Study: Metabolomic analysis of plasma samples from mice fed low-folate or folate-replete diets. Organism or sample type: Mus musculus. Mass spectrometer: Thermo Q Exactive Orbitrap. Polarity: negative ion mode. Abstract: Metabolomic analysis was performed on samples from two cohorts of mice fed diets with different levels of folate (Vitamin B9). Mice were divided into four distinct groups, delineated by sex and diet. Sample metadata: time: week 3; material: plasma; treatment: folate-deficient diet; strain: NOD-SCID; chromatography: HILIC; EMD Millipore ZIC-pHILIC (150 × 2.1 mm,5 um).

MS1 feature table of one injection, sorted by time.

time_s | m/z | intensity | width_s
410 | 344.017 | 1.1e5 | 16
410 | 201.035 | 9.5e4 | 13
410 | 431.104 | 9.3e4 | 11
410 | 83.014 | 9.3e4 | 11
410 | 201.018 | 9.1e4 | 14
410 | 290.093 | 8.1e4 | 11
410 | 285.046 | 7.9e4 | 18
410 | 336.080 | 7.8e4 | 11
410 | 311.042 | 7.6e4 | 13
410 | 349.112 | 7.3e4 | 12
410 | 74.025 | 6.6e4 | 15
410 | 222.013 | 6.6e4 | 15
410 | 227.023 | 6.5e4 | 16
410 | 353.127 | 6.2e4 | 12
410 | 292.768 | 5.4e4 | 38
410 | 160.992 | 4.6e4 | 11
410 | 435.076 | 4.5e4 | 8
410 | 146.974 | 4.3e4 | 11
411 | 101.025 | 4.5e5 | 16
411 | 335.116 | 4.5e5 | 12
411 | 291.090 | 3.7e5 | 11
411 | 125.991 | 3.1e5 | 12
411 | 165.066 | 2.9e5 | 14
411 | 199.038 | 2.2e5 | 15
411 | 79.957 | 2.0e5 | 8
411 | 365.136 | 1.6e5 | 15
411 | 145.051 | 1.4e5 | 13
411 | 374.150 | 1.3e5 | 16
411 | 247.064 | 1.2e5 | 12
411 | 387.078 | 1.2e5 | 12
411 | 202.969 | 1.1e5 | 15
411 | 499.184 | 8.7e4 | 8
411 | 159.018 | 8.4e4 | 13
411 | 203.068 | 8.1e4 | 13
411 | 241.010 | 7.3e4 | 15
411 | 203.054 | 7.3e4 | 16
411 | 219.019 | 5.9e4 | 13
411 | 207.069 | 5.7e4 | 15
411 | 224.028 | 4.9e4 | 23
411 | 374.087 | 4.5e4 | 16
411 | 404.124 | 4.5e4 | 12
411 | 406.903 | 3.8e4 | 49
412 | 173.057 | 2.3e5 | 15
412 | 122.976 | 1.4e5 | 55
412 | 143.035 | 1.3e5 | 20
412 | 289.017 | 9.3e4 | 18
412 | 116.929 | 8.6e4 | 96
412 | 223.083 | 7.4e4 | 14
412 | 225.969 | 7.3e4 | 13
412 | 203.042 | 6.7e4 | 15
412 | 263.035 | 5.7e4 | 9
412 | 404.980 | 5.0e4 | 16
412 | 326.080 | 5.0e4 | 7
412 | 224.888 | 4.8e4 | 11
412 | 210.078 | 4.7e4 | 14
412 | 352.106 | 4.4e4 | 20
413 | 223.009 | 2.5e5 | 15
413 | 130.051 | 7.9e4 | 16
413 | 325.185 | 4.9e4 | 60
413 | 91.040 | 4.5e4 | 42
413 | 179.002 | 4.4e4 | 11
413 | 174.017 | 4.2e4 | 9
413 | 348.124 | 4.2e4 | 12
413 | 116.960 | 3.9e4 | 120
415 | 369.062 | 2.7e5 | 11
415 | 167.035 | 1.8e5 | 13
415 | 107.934 | 1.4e5 | 237
415 | 158.083 | 1.3e5 | 15
415 | 221.801 | 1.1e5 | 72
415 | 225.796 | 9.3e4 | 75
415 | 120.039 | 6.8e4 | 14
415 | 264.088 | 6.7e4 | 16
415 | 266.039 | 6.5e4 | 16
415 | 127.040 | 4.6e4 | 36
416 | 278.125 | 3.9e5 | 15
416 | 216.099 | 3.4e5 | 15
416 | 207.831 | 1.2e5 | 73
416 | 183.041 | 7.3e4 | 14
416 | 366.995 | 6.4e4 | 16
416 | 454.151 | 5.3e4 | 12
416 | 509.114 | 4.4e4 | 7
416 | 269.059 | 3.9e4 | 14
417 | 265.045 | 2.7e5 | 14
417 | 136.992 | 6.1e4 | 85
417 | 244.060 | 5.8e4 | 14
417 | 432.107 | 4.1e4 | 13
417 | 257.115 | 3.9e4 | 16
418 | 234.935 | 8.8e4 | 21
418 | 173.093 | 8.7e4 | 15
418 | 236.932 | 5.7e4 | 20
419 | 189.077 | 6.5e4 | 33
419 | 305.037 | 6.4e4 | 8
419 | 243.052 | 4.8e4 | 11
420 | 121.030 | 3.6e5 | 128
420 | 230.104 | 2.1e5 | 19
420 | 221.067 | 1.9e5 | 17
420 | 102.056 | 1.2e5 | 15
420 | 99.009 | 1.1e5 | 18
420 | 152.036 | 5.0e4 | 80
420 | 103.015 | 3.9e4 | 11
422 | 161.010 | 1.4e5 | 12
422 | 320.048 | 6.0e4 | 13
422 | 296.764 | 5.1e4 | 39
422 | 360.972 | 4.3e4 | 12
423 | 174.955 | 1.9e5 | 17
423 | 155.047 | 1.9e5 | 14
423 | 156.945 | 8.9e4 | 17
424 | 173.958 | 2.9e5 | 13
425 | 205.833 | 2.7e5 | 110
426 | 155.947 | 1.5e5 | 15
426 | 633.179 | 1.1e5 | 124
426 | 298.914 | 1.0e5 | 40
426 | 234.922 | 6.5e4 | 20
428 | 128.072 | 1.7e5 | 14
428 | 143.047 | 7.9e4 | 12
428 | 116.067 | 6.9e4 | 7
428 | 215.068 | 6.3e4 | 17
428 | 204.914 | 5.9e4 | 34
428 | 315.097 | 5.0e4 | 15
428 | 569.167 | 4.3e4 | 95
429 | 293.115 | 5.0e5 | 15
429 | 75.009 | 2.7e5 | 13
429 | 233.078 | 1.0e5 | 13
429 | 280.904 | 8.4e4 | 37
429 | 320.896 | 4.9e4 | 34
429 | 180.034 | 4.4e4 | 12
429 | 153.093 | 3.9e4 | 38
430 | 134.865 | 3.0e5 | 89
430 | 632.176 | 2.6e5 | 129
430 | 116.067 | 1.4e5 | 6
430 | 136.863 | 1.3e5 | 88
430 | 281.113 | 9.3e4 | 20
430 | 241.120 | 4.9e4 | 17
431 | 290.037 | 1.7e5 | 17
431 | 157.026 | 8.8e4 | 13
431 | 151.020 | 8.2e4 | 5
431 | 117.069 | 8.0e4 | 13
431 | 194.069 | 7.3e4 | 14
431 | 113.036 | 7.2e4 | 22
431 | 182.965 | 4.9e4 | 9
431 | 213.008 | 4.7e4 | 15
431 | 254.104 | 4.7e4 | 87
431 | 327.160 | 4.5e4 | 17
431 | 277.145 | 4.2e4 | 90
431 | 355.099 | 4.0e4 | 34
432 | 206.047 | 1.7e5 | 64
432 | 255.133 | 1.5e5 | 15
432 | 168.078 | 1.1e5 | 17
432 | 121.082 | 7.7e4 | 15
432 | 277.025 | 7.0e4 | 12
432 | 249.150 | 6.2e4 | 108
432 | 156.064 | 5.6e4 | 12
432 | 213.187 | 3.9e4 | 85
433 | 91.022 | 5.0e5 | 7
433 | 132.868 | 4.5e5 | 88
433 | 364.982 | 4.2e5 | 15
433 | 171.067 | 3.3e5 | 18
433 | 239.959 | 1.1e5 | 18
433 | 217.072 | 6.8e4 | 20
433 | 262.029 | 5.9e4 | 12
433 | 228.088 | 5.4e4 | 21
433 | 377.143 | 5.3e4 | 43
433 | 197.082 | 4.6e4 | 20
435 | 250.923 | 1.6e5 | 21
435 | 372.972 | 9.5e4 | 18
435 | 108.020 | 8.6e4 | 14
435 | 125.036 | 4.7e4 | 46
436 | 250.073 | 4.1e5 | 17
436 | 173.009 | 2.9e5 | 15
436 | 248.925 | 2.2e5 | 20
436 | 147.030 | 1.6e5 | 17
436 | 127.077 | 1.3e5 | 20
436 | 116.075 | 1.1e5 | 13
436 | 213.001 | 1.0e5 | 14
436 | 362.115 | 7.0e4 | 11
436 | 152.035 | 5.3e4 | 13
437 | 152.024 | 2.6e5 | 14
437 | 325.043 | 1.2e5 | 12
437 | 194.940 | 7.8e4 | 47
437 | 215.057 | 7.7e4 | 86
437 | 188.940 | 6.5e4 | 49
437 | 340.071 | 5.8e4 | 13
437 | 312.012 | 5.5e4 | 35
437 | 152.987 | 5.0e4 | 12
437 | 216.088 | 4.7e4 | 30
437 | 470.010 | 4.7e4 | 43
437 | 156.955 | 4.4e4 | 35
437 | 323.031 | 4.1e4 | 14
438 | 191.020 | 4.1e5 | 24
438 | 129.020 | 3.7e5 | 20
438 | 151.020 | 1.3e5 | 15
438 | 151.022 | 1.1e5 | 14
438 | 195.030 | 8.1e4 | 17
438 | 294.994 | 6.9e4 | 21
438 | 228.932 | 5.9e4 | 40
438 | 179.022 | 5.0e4 | 12
438 | 390.982 | 5.0e4 | 19
439 | 319.068 | 4.3e4 | 21
439 | 290.030 | 4.1e4 | 31
440 | 358.881 | 1.0e5 | 35
